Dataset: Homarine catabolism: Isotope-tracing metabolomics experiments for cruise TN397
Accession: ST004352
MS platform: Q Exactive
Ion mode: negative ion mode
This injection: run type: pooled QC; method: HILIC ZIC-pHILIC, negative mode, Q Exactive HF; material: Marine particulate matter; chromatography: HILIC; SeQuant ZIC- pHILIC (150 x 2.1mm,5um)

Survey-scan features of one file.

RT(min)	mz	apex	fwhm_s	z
19.13	107.0370	7.9e4	14	-
19.13	61.0431	5.3e4	8	-
19.15	61.0019	2.2e5	4	-
19.15	176.0824	5.1e4	45	-
19.16	61.2216	4.6e4	9	-
19.19	114.0186	1.5e5	11	-
19.19	213.0739	8.6e4	5	-
19.19	207.9529	5.5e4	47	-
19.24	263.9120	6.1e4	6	-
19.25	82.9598	5.7e4	85	-
19.27	200.0575	7.1e4	13	-
19.27	141.0296	4.6e4	16	-
19.28	158.0075	3.1e5	527	-
19.28	214.0804	1.1e5	29	-
19.28	68.0243	8.1e4	27	-
19.28	96.0444	5.2e4	41	-
19.28	211.0735	5.2e4	10	-
19.28	180.0773	5.0e4	13	-
19.28	112.9845	4.5e4	46	-
19.30	117.0448	7.6e4	35	-
19.32	61.0085	7.4e4	24	-
19.33	147.0304	8.5e4	18	-
19.33	102.9876	6.1e4	6	-
19.33	93.0195	5.9e4	30	-
19.33	122.0238	5.3e4	21	-
19.35	92.0495	1.5e5	219	-
19.35	61.0268	8.5e4	22	-
19.35	149.0541	6.1e4	35	-
19.35	228.0698	5.5e4	53	-
19.36	215.0740	1.1e5	43	-
19.36	135.9817	4.7e4	6	-
19.39	61.0368	5.4e4	13	-
19.41	76.9902	4.5e5	266	-
19.41	194.9055	5.9e4	10	-
19.41	256.9466	4.7e4	58	-
19.42	61.0016	2.9e5	8	-
19.42	112.0142	7.3e4	99	-
19.42	94.0400	7.1e4	28	-
19.42	199.0620	6.3e4	24	-
19.42	119.0353	6.2e4	29	-
19.42	121.0591	5.1e4	48	-
19.42	180.0773	5.1e4	12	-
19.42	99.0553	5.0e4	5	-
19.44	112.9982	1.8e5	40	-
19.44	210.0592	1.3e5	27	-
19.44	126.0300	8.7e4	8	-
19.44	162.0778	8.0e4	29	-
19.44	96.0192	7.5e4	34	-
19.44	99.0440	4.6e4	24	-
19.45	66.0085	4.9e5	9	-
19.45	96.0080	1.5e5	13	-
19.45	232.0840	6.3e4	19	-
19.45	85.0396	5.5e4	24	-
19.45	123.0302	4.6e4	7	-
19.47	85.0032	5.5e4	12	-
19.48	80.0243	4.8e4	13	-
19.52	132.0387	4.5e4	19	-
19.53	141.0296	4.5e4	26	-
19.56	107.0491	5.0e4	36	-
19.56	103.0390	4.7e4	33	-
19.58	208.9496	6.9e4	6	-
19.61	83.9930	7.2e4	50	-
19.61	61.0431	5.0e4	6	-
19.61	114.0550	4.5e4	48	-
19.64	61.0174	3.7e5	7	-
19.64	214.0810	8.2e4	18	-
19.67	114.0186	1.5e5	32	-
19.67	199.1700	5.7e4	12	-
19.70	135.0191	5.5e4	26	-
19.72	94.0035	1.3e5	15	-
19.72	101.0346	1.0e5	120	-
19.72	153.0298	4.8e4	11	-
19.73	116.0244	2.6e5	9	-
19.73	228.0890	7.1e4	15	-
19.73	80.0243	4.6e4	6	-
19.75	134.0350	5.2e5	8	-
19.75	150.0664	3.8e5	12	-
19.75	172.0622	1.7e5	12	-
19.75	176.0459	5.7e4	11	-
19.75	196.0624	5.2e4	6	-
19.75	61.0431	5.2e4	22	-
19.75	172.0509	5.0e4	12	-
19.75	165.0406	4.9e4	40	-
19.76	173.1038	2.3e5	19	-
19.76	84.0192	2.2e5	29	-
19.76	113.0346	2.0e5	27	-
19.76	61.0359	1.1e5	27	-
19.76	203.0934	6.6e4	33	-
19.76	116.0343	5.9e4	77	-
19.76	147.0555	5.2e4	11	-
19.76	119.0353	4.9e4	6	-
19.76	122.0238	4.9e4	7	-
19.78	131.0816	5.0e4	17	-
19.79	143.0705	4.7e4	13	-
19.81	61.0270	9.5e4	40	-
19.84	61.0075	4.5e4	18	-
19.89	283.2645	5.9e4	32	-
19.90	122.0349	5.2e5	15	-
19.90	115.0390	1.6e5	214	-
19.90	108.0444	5.4e4	7	-
19.90	183.0671	5.4e4	18	-
19.95	61.0017	1.6e5	12	-
19.95	61.0269	8.0e4	17	-
19.99	272.9243	5.0e4	17	-
20.01	98.9657	5.4e5	9	-
20.03	61.0083	6.4e4	25	-
20.04	107.0240	5.0e5	12	-
20.04	66.0085	4.9e5	12	-
20.04	108.0192	3.9e5	9	-
20.04	76.9868	2.4e5	10	-
20.04	149.0460	2.3e5	9	-
20.04	186.0780	2.1e5	9	-
20.04	140.0457	1.6e5	14	-
20.04	198.0782	1.2e5	10	-
20.04	137.0460	1.0e5	11	-
20.04	174.0778	9.1e4	9	-
20.04	117.0198	8.7e4	9	-
20.04	154.0614	7.3e4	8	-
20.04	162.0778	6.8e4	20	-
20.04	180.0773	6.7e4	5	-
20.04	196.0625	6.1e4	28	-
20.04	159.0302	6.0e4	17	-
20.04	117.0448	5.8e4	15	-
20.04	205.0729	5.8e4	19	-
20.04	112.0506	5.7e4	8	-
20.04	204.0886	5.7e4	17	-
20.04	123.0302	5.3e4	18	-
20.04	158.0716	4.8e4	20	-
20.04	93.0447	4.7e4	15	-
20.06	129.0911	1.3e5	20	-
20.06	228.0697	6.2e4	21	-
20.07	61.0368	6.0e4	7	-
20.07	191.0933	4.8e4	9	-
20.07	228.0887	4.4e4	7	-
20.14	156.9424	5.4e4	27	-
20.15	207.9529	4.9e4	53	-
20.17	213.0738	8.3e4	7	-
20.18	61.0015	9.8e4	5	-
20.24	160.0621	7.3e4	18	-
20.24	141.0297	5.3e4	9	-
20.26	120.0557	5.3e5	8	-
20.26	121.0509	5.0e5	5	-
20.26	163.0618	4.5e5	10	-
20.26	90.0086	4.3e5	10	-
20.26	130.0401	3.8e5	11	-
20.26	118.0400	3.6e5	5	-
20.26	107.0433	3.5e5	13	-
20.26	108.0192	3.3e5	10	-
20.26	175.0619	3.0e5	5	-
20.26	157.0512	2.9e5	11	-
20.26	121.0397	2.8e5	11	-
20.26	147.0668	2.6e5	6	-
20.26	119.0240	2.0e5	8	-
20.26	146.0351	1.8e5	9	-
20.26	161.0462	1.7e5	9	-
20.26	187.0620	1.5e5	5	-
20.26	144.0558	1.4e5	11	-
20.26	120.0193	1.4e5	24	-
20.26	172.0622	1.2e5	22	-
20.26	190.0730	9.9e4	14	-
20.26	179.0568	9.7e4	7	-
20.26	216.0888	8.9e4	8	-
20.26	133.0591	8.6e4	22	-
20.26	151.0616	8.3e4	14	-
20.26	143.0353	7.8e4	21	-
20.26	191.0933	7.1e4	19	-
20.26	183.0670	6.9e4	8	-
20.26	135.0191	6.7e4	9	-
20.26	188.0573	6.4e4	24	-
20.26	117.0448	6.3e4	21	-
20.26	159.0303	6.2e4	6	-
20.26	200.0574	6.1e4	13	-
20.26	180.0773	5.7e4	8	-
20.26	200.0938	5.4e4	33	-
20.26	225.0891	5.4e4	10	-
20.26	119.0353	5.1e4	22	-
20.26	85.0396	4.8e4	34	-
20.28	76.9868	2.5e5	11	-
20.28	228.0888	6.4e4	8	-
20.28	176.0458	5.1e4	8	-
20.31	117.0198	8.0e4	12	-
20.31	147.0304	7.9e4	43	-
20.31	149.0542	6.9e4	19	-
20.31	205.0727	6.8e4	20	-
20.31	68.0242	6.7e4	18	-
20.31	174.0779	5.6e4	8	-
20.31	115.0291	5.4e4	23	-
20.31	137.0540	5.0e4	31	-
20.31	93.0191	4.6e4	18	-
20.32	61.0175	3.2e5	11	-
20.34	164.0458	1.2e5	10	-
20.34	115.0503	5.7e4	18	-
20.36	94.0035	1.2e5	13	-
20.36	263.9120	6.7e4	24	-
20.37	66.0085	4.9e5	11	-
20.37	139.0504	1.3e5	6	-
20.37	79.0290	7.1e4	12	-
20.37	205.1594	5.3e4	104	-
20.37	210.0783	5.2e4	11	-
20.37	123.0302	4.6e4	12	-
20.39	61.0087	7.6e4	21	-
20.40	61.0269	7.8e4	9	-
20.42	214.0801	9.8e4	22	-
20.45	109.9409	5.2e4	98	-
20.46	122.0348	4.1e5	5	-
20.48	73.0157	1.3e5	14	-
20.48	203.0572	4.7e4	19	-
20.48	203.0934	4.5e4	15	-
20.51	137.0459	8.1e4	10	-
20.51	158.0352	5.3e4	7	-
20.51	199.0621	5.2e4	6	-
20.51	204.0887	4.7e4	15	-
20.54	122.0349	5.0e5	8	-
20.54	191.0569	5.2e4	9	-
20.56	108.0444	5.1e4	51	-
20.57	82.9598	6.0e4	37	-
20.59	61.0023	9.3e4	7	-
20.59	116.0787	4.9e4	14	-
20.60	76.9868	4.5e5	4	-
20.70	137.9397	1.6e5	137	-
20.71	156.0559	6.4e4	31	-
20.73	84.0192	1.7e5	23	-
20.74	205.0728	5.9e4	38	-
20.74	141.0297	5.3e4	7	-
20.77	121.0397	2.8e5	11	-
20.77	69.0082	2.5e5	9	-
20.77	171.0669	2.5e5	8	-
20.77	140.0457	1.9e5	7	-
20.77	120.0193	1.6e5	7	-
20.77	96.0556	1.4e5	8	-
20.77	104.0243	1.3e5	15	-
20.77	173.0462	1.1e5	8	-
20.77	94.0035	1.1e5	18	-
20.77	84.0273	1.0e5	14	-
20.77	214.0808	1.0e5	25	-
20.77	160.0622	9.7e4	7	-
20.77	184.0623	8.6e4	31	-
20.77	132.0194	8.3e4	7	-
20.77	164.0823	8.1e4	6	-
20.77	119.0353	7.2e4	24	-
20.77	146.0544	7.0e4	24	-
20.77	228.0888	7.0e4	9	-
20.77	93.0195	6.7e4	12	-
20.77	210.0783	6.2e4	4	-
20.77	68.0242	6.0e4	23	-
20.77	96.0193	5.8e4	40	-
20.77	112.0142	5.5e4	49	-
20.77	165.0407	5.1e4	12	-
20.77	256.9467	5.0e4	63	-
20.77	200.0574	4.9e4	27	-
20.77	85.0032	4.9e4	7	-
20.77	112.0506	4.9e4	7	-
20.77	155.0355	4.7e4	7	-
20.79	131.0354	5.1e5	7	-
20.79	105.0447	4.8e5	10	-
20.79	134.0350	4.7e5	9	-
20.79	120.0557	4.6e5	9	-
20.79	130.0401	4.4e5	8	-
20.79	90.0086	4.1e5	9	-
20.79	93.0083	3.9e5	8	-
20.79	163.0618	3.9e5	9	-
20.79	110.0349	3.8e5	9	-
20.79	118.0400	3.7e5	8	-
20.79	157.0512	3.1e5	7	-
20.79	150.0665	2.7e5	9	-
20.79	162.0665	2.4e5	10	-
20.79	149.0461	2.2e5	7	-
20.79	147.0668	2.0e5	8	-
20.79	113.0346	1.9e5	9	-
20.79	189.0777	1.8e5	7	-
20.79	144.0559	1.6e5	7	-
20.79	133.0398	1.6e5	27	-
20.79	164.0458	1.3e5	10	-
20.79	138.0300	1.3e5	11	-
20.79	202.0731	1.2e5	11	-
20.79	146.0715	1.1e5	5	-
20.79	135.0303	1.1e5	7	-
20.79	119.0604	1.0e5	10	-
20.79	173.0826	9.6e4	17	-
20.79	178.0616	9.2e4	5	-
20.79	158.0464	8.9e4	21	-
20.79	158.0352	7.4e4	17	-
20.79	199.0621	7.4e4	7	-
20.79	185.0828	6.9e4	7	-
20.79	165.0775	6.9e4	8	-
20.79	191.0570	6.7e4	14	-
20.79	159.0303	6.0e4	33	-
20.79	183.0671	5.6e4	45	-
20.79	117.0448	5.3e4	33	-
20.79	97.0032	5.0e4	14	-
20.79	203.0934	4.6e4	8	-
20.80	222.9296	5.9e4	130	-
20.80	99.0077	5.2e4	27	-
20.80	85.0396	5.0e4	22	-
20.80	83.9930	4.5e4	9	-
20.82	61.0080	7.1e4	10	-
20.82	61.9695	4.7e4	7	-
20.88	107.0371	6.0e4	7	-
20.90	133.0510	3.8e5	5	-
20.90	108.0386	9.0e4	30	-
20.90	61.0087	8.3e4	7	-
20.90	157.0114	6.2e4	29	-
20.91	61.0015	2.5e5	5	-
20.91	146.0715	1.2e5	22	-
20.96	61.1153	2.6e5	30	-
20.96	116.0343	7.1e4	8	-
20.96	109.9410	5.4e4	27	-
20.96	210.0782	5.4e4	13	-
20.96	80.0242	4.8e4	9	-
20.97	214.0808	9.5e4	15	-
20.97	164.9388	8.1e4	6	-
20.97	82.9598	4.6e4	90	-
20.99	216.0889	8.4e4	21	-
20.99	161.0825	6.1e4	37	-
21.02	138.0188	1.3e5	21	-
21.02	61.0036	7.6e4	14	-
21.02	113.0234	4.7e4	15	-
21.04	76.9868	3.2e5	6	-
21.04	61.0088	1.0e5	6	-
21.04	98.0349	9.9e4	15	-
21.04	137.0459	9.3e4	9	-
21.04	151.0617	8.1e4	17	-
21.05	66.0085	4.9e5	6	-
21.05	107.0240	4.8e5	7	-
21.05	121.0509	4.5e5	6	-
21.05	108.0192	4.0e5	6	-
21.05	123.0554	3.9e5	11	-
21.05	121.0397	3.6e5	6	-
21.05	157.0512	3.4e5	16	-
21.05	159.0669	3.2e5	17	-
21.05	65.9974	2.9e5	6	-
21.05	125.0346	2.8e5	16	-
21.05	116.0244	2.3e5	8	-
21.05	161.0461	2.1e5	15	-
21.05	119.0241	2.0e5	26	-
21.05	177.0776	1.9e5	10	-
21.05	137.0347	1.9e5	15	-
21.05	166.0615	1.8e5	5	-
21.05	152.0457	1.7e5	6	-
21.05	186.0780	1.6e5	21	-
21.05	96.0080	1.5e5	26	-
21.05	129.0911	1.4e5	115	-
21.05	94.0036	1.4e5	4	-
21.05	104.0243	1.3e5	5	-
21.05	139.0504	1.3e5	16	-
21.05	190.0730	1.2e5	17	-
21.05	202.0732	1.1e5	9	-
21.05	126.0298	1.0e5	6	-
21.05	179.0569	1.0e5	9	-
21.05	151.0505	9.7e4	5	-
21.05	147.0304	9.4e4	14	-
21.05	94.0400	7.6e4	24	-
21.05	154.0614	7.3e4	20	-
21.05	142.0402	7.2e4	24	-
21.05	228.0889	7.0e4	5	-
21.05	193.0727	6.7e4	48	-
21.05	164.0823	6.1e4	19	-
21.05	191.0933	6.1e4	23	-
21.05	162.0778	6.0e4	38	-
21.05	135.0191	5.8e4	30	-
21.05	123.0303	5.6e4	8	-
21.05	174.0779	4.7e4	37	-
21.05	196.0625	4.5e4	7	-
21.08	122.0349	3.7e5	5	1
21.11	135.9442	3.4e5	241	-
21.11	61.0087	9.4e4	11	-
21.11	199.1700	4.7e4	11	-
21.13	61.0368	5.0e4	10	-
21.14	90.0086	4.2e5	5	-
21.14	131.0354	3.8e5	6	-
21.14	76.9868	2.6e5	12	-
21.14	146.0351	1.4e5	5	-
21.14	108.0557	1.2e5	20	-
21.14	117.0200	1.1e5	4	-
21.14	200.0938	5.0e4	22	-
21.16	61.0175	3.7e5	6	-
21.16	160.0509	1.3e5	7	-
21.16	61.0030	7.2e4	4	-
21.16	185.0826	6.0e4	28	-
21.16	115.0291	4.8e4	30	-
21.16	162.0301	4.8e4	12	-
21.16	211.9122	4.6e4	6	-
21.18	165.0407	5.0e4	19	-
21.25	61.0167	5.2e5	11	-
21.25	61.0023	1.3e5	6	-
21.27	61.9970	3.5e5	6	-
21.27	83.9930	5.9e4	25	-
21.27	85.0396	5.0e4	21	-
21.30	119.0241	1.3e5	15	-
21.31	176.0459	5.8e4	39	-
21.31	132.0193	5.0e4	11	-
21.35	61.1153	2.0e5	6	-
21.35	61.0271	8.7e4	29	-
21.38	61.9968	4.3e5	5	-
21.39	61.0025	1.7e5	4	-
21.39	61.0087	1.4e5	20	-
21.41	76.9868	1.9e5	3	-
21.41	154.0615	5.0e4	7	-
21.42	213.0738	7.3e4	7	-
21.42	156.0559	4.7e4	12	-
